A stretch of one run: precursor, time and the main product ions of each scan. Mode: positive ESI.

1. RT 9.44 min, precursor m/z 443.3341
m/z	intensidad
101.0612	11
117.0945	8
125.1249	9
141.1614	8
201.1592	8
205.0976	8
209.1144	15
374.2881	8
441.3149	10
443.3349	100

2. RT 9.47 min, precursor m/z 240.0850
m/z	intensidad
80.9497	32
90.9777	88
124.0842	31
133.0889	39
152.0420	37
172.0981	63
173.1001	32
184.2059	51
186.2262	42
240.0855	100

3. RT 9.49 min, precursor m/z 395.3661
m/z	intensidad
105.0700	20
133.1027	23
173.1315	34
175.1473	24
196.1244	21
233.1490	22
241.1959	21
349.2007	28
377.3236	39
395.3633	100

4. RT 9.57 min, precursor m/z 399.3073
m/z	intensidad
114.0893	2
122.0594	2
142.9359	2
147.1183	2
173.1338	2
242.1585	2
347.2264	2
360.1546	2
397.2894	4
399.3064	100

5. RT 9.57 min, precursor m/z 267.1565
m/z	intensidad
87.0424	4
95.0890	3
101.0613	9
152.1202	3
172.0980	12
186.1115	18
187.1180	3
194.0803	5
249.1426	9
267.1577	100

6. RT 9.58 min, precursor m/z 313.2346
m/z	intensidad
123.0784	3
127.0759	4
157.0886	4
211.1747	3
228.0408	3
240.1118	4
257.1176	3
311.1523	3
311.2526	3
313.2350	100

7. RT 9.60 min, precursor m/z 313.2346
m/z	intensidad
86.0594	4
101.0738	4
141.0906	4
157.1062	5
177.0562	5
183.1012	4
191.1373	5
222.1030	4
293.2018	5
313.2356	100

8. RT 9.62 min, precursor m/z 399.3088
m/z	intensidad
98.9822	2
167.1263	2
181.0867	2
191.0626	2
251.0939	2
299.1566	2
352.3693	2
397.2917	5
397.3423	3
399.3091	100

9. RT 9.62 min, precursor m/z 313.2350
m/z	intensidad
99.0811	4
131.1330	4
132.9880	6
199.1456	4
245.0726	4
253.1362	5
273.1396	4
311.1902	4
311.2207	4
313.2351	100

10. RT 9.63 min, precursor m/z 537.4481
m/z	intensidad
267.9666	5
270.3164	5
282.2831	7
283.1881	5
291.1608	5
298.3553	8
307.1472	6
311.2171	23
535.3240	5
537.4474	100

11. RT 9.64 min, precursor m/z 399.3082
m/z	intensidad
101.0698	2
167.0542	2
179.1735	2
226.9436	2
284.1028	2
331.1836	2
331.2271	2
383.3811	2
397.3176	3
399.3091	100

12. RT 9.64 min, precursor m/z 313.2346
m/z	intensidad
135.0778	3
158.0870	3
172.0971	3
188.1226	2
247.1245	3
272.1350	2
281.1617	3
311.1457	3
311.1738	2
313.2350	100

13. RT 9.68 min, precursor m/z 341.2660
m/z	intensidad
155.0695	11
229.1020	12
253.1436	20
279.1996	12
299.1342	11
301.1446	15
302.1365	11
339.1850	18
339.1926	15
341.2663	100

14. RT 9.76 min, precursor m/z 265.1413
m/z	intensidad
107.0703	12
165.1140	15
167.1057	13
173.1159	12
206.1639	11
208.1296	11
249.1022	14
249.1449	20
251.1569	13
265.1426	100

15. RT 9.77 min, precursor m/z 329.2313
m/z	intensidad
127.9989	16
136.0732	22
191.0599	17
195.1429	18
207.1413	16
267.1504	20
295.1815	16
327.2512	26
327.3708	18
329.2299	100

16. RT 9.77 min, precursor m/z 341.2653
m/z	intensidad
131.0738	7
161.1059	11
242.1311	9
271.1129	8
301.1415	13
309.1678	7
339.1434	8
339.1775	10
339.2078	13
341.2658	100

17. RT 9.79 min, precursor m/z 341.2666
m/z	intensidad
113.0746	13
172.0945	12
217.0041	10
270.9720	10
277.1560	10
301.1387	28
306.1722	10
318.1385	12
339.1793	16
341.2662	100

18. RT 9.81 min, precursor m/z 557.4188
m/z	intensidad
139.1117	7
149.1317	7
351.1710	6
471.2069	8
487.0723	7
493.2563	7
554.3687	7
554.4474	18
554.8807	10
557.4197	100

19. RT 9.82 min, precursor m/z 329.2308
m/z	intensidad
113.0937	11
157.0988	11
158.9682	11
169.1292	13
172.0894	14
184.0684	11
189.1330	16
295.1934	13
327.2384	15
329.2296	100

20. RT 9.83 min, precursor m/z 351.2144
m/z	intensidad
149.0953	8
187.1044	7
239.1583	8
250.1498	7
281.1887	7
333.3023	23
334.3002	10
335.2812	9
349.1983	19
351.2149	100

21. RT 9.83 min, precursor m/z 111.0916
m/z	intensidad
94.0665	11
111.0925	100

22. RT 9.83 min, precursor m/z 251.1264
m/z	intensidad
125.1317	11
147.1259	17
150.0947	11
165.1277	13
172.0970	16
205.0779	14
207.1214	13
210.0846	19
234.1794	15
251.1289	100

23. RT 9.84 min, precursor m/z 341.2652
m/z	intensidad
120.9858	15
137.0537	15
153.0931	12
205.0779	14
209.1175	14
214.0857	17
307.1926	13
312.1463	16
339.1985	13
341.2670	100

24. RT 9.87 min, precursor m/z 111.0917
m/z	intensidad
93.0415	6
111.0917	100

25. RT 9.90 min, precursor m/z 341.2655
m/z	intensidad
98.0704	18
137.1350	14
175.0357	13
193.0102	15
264.2014	13
273.0666	14
301.1408	25
305.1920	14
309.2130	25
341.2665	100

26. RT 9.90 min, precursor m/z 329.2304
m/z	intensidad
128.1158	12
135.0801	12
175.0357	11
191.0615	13
259.1269	13
270.1381	14
295.2341	11
327.2123	12
327.2515	17
329.2299	100

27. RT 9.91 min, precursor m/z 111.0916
m/z	intensidad
100.0074	5
111.0923	100

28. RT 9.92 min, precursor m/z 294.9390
m/z	intensidad
90.9777	59
107.0642	21
125.0961	19
149.0273	27
158.9622	100
226.9504	75
227.0097	23
249.1454	18
251.1096	20
277.1826	18

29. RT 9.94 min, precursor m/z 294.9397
m/z	intensidad
90.9739	39
126.0630	13
158.9632	59
173.1106	14
208.0981	14
226.9519	100
254.1035	12
254.1303	14
293.1577	13
293.1985	13

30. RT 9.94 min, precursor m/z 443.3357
m/z	intensidad
89.0600	8
210.1277	9
226.9557	7
235.1019	10
242.9225	12
252.0682	9
301.2148	8
359.1675	9
441.2520	9
443.3347	100

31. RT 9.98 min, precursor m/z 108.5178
m/z	intensidad
77.0013	18
86.0050	15
87.0027	38
89.0083	16
96.0094	22
97.0101	4
97.0297	12
98.0134	100
105.1065	3
107.0167	12

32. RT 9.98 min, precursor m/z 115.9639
m/z	intensidad
74.9341	11
75.9477	13
87.9359	10
90.9459	11
92.0049	13
92.9487	13
93.0375	13
101.0217	9
113.9641	27
115.9644	100

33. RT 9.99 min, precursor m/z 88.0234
m/z	intensidad
77.9989	88
78.9993	96
86.0059	100
88.0243	60

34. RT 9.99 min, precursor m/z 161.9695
m/z	intensidad
96.9709	54
115.9646	100
116.9707	56
117.9775	64
127.9731	68
139.9686	67
141.9821	58
143.9598	78
151.0457	57
152.0516	54

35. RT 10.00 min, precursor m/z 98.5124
m/z	intensidad
76.9995	6
77.9984	23
79.0197	5
86.0096	7
87.0036	100
88.0043	28
88.0230	15
89.0073	7
96.0095	58
97.0096	39

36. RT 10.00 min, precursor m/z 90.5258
m/z	intensidad
77.9992	9
78.9958	7
79.0177	92
81.0122	8
87.0032	33
87.9135	7
88.0042	18
88.0224	100
89.0017	8

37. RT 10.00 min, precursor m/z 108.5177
m/z	intensidad
84.0043	33
86.0039	44
87.0035	61
89.0089	21
90.9023	12
96.0097	28
96.8887	13
98.0138	100
99.0869	12
107.0167	15

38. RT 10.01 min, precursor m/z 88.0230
m/z	intensidad
77.9936	34
86.0054	100

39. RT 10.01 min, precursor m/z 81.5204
m/z	intensidad
79.0183	100
79.0789	6
79.5179	7
79.7734	5

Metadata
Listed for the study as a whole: Homo sapiens, environmental samples
MS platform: maXis
Preparation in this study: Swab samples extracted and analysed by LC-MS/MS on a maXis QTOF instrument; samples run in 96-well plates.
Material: house floor surface
Data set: Amazon skin and environmental samples
